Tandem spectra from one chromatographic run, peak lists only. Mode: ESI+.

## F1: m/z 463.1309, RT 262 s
mz,intensity
73.0457,5
149.0451,16
167.0553,6
223.0630,100
281.0512,52
282.0501,5
297.0824,58
355.0698,46
371.1029,31
429.0861,4

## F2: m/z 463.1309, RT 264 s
mz,intensity
149.0446,30
167.0547,5
207.0318,6
223.0639,100
266.9993,6
281.0517,66
297.0825,69
341.0189,5
355.0701,37
371.1014,35
429.0882,10
445.1196,4

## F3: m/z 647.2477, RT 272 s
mz,intensity
420.2332,8
421.2350,9
443.2196,28
444.2077,11
449.2749,14
477.2605,13
499.2479,13
500.2490,8
503.2431,14
515.2403,52
521.2548,100
543.2384,21
571.2298,12
647.2504,12

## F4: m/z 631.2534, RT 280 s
mz,intensity
483.2493,6
508.1844,8
509.2348,5
511.2453,6
522.2012,5
533.2579,4
537.2251,100
538.2263,6
540.2147,5
555.2347,12
557.2127,6
572.2422,5
581.2149,26
587.2667,7

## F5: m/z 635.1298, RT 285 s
mz,intensity
73.0470,22
124.9363,2
134.9800,5
148.0699,3
169.0808,8
429.1695,22
429.2254,2
461.2271,3
501.1802,8
575.2232,6
617.1066,5
618.3752,5
627.1450,2
635.1296,100

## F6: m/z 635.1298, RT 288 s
mz,intensity
308.1255,1
460.9774,1
473.2171,1
601.3492,1
635.1284,100

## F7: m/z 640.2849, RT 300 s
mz,intensity
466.2295,40
479.2468,22
480.2489,36
494.2563,27
494.3476,21
522.2149,21
537.2446,33
538.2524,57
548.2280,23
551.2527,20
552.2729,29
553.2750,100
566.2528,21
640.2758,24

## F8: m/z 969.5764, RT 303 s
mz,intensity
627.2611,7
656.2281,6
659.3579,6
722.2589,4
831.4727,4
843.4688,100
844.4668,5
883.4996,25
923.5320,13
969.5729,37

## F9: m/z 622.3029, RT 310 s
mz,intensity
476.2439,23
534.2506,5
548.2645,11
563.2891,100

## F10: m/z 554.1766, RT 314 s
mz,intensity
73.0461,5
223.0639,47
266.9997,11
281.0520,22
297.0811,8
355.0704,100
356.0704,5
371.1014,45

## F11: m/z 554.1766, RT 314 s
mz,intensity
73.0467,100
147.0652,6
149.0441,4
207.0326,60
223.0637,31
265.0197,6
266.9995,85
281.0517,62
355.0710,10

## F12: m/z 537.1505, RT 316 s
mz,intensity
73.0467,24
147.0643,5
223.0630,29
266.9988,29
281.0512,21
341.0164,6
355.0704,100
356.0701,12
371.1011,18

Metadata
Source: Thapsia garganica
Preparation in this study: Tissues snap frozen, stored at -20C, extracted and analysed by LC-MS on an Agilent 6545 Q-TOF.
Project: Thapsia Chemical Defense
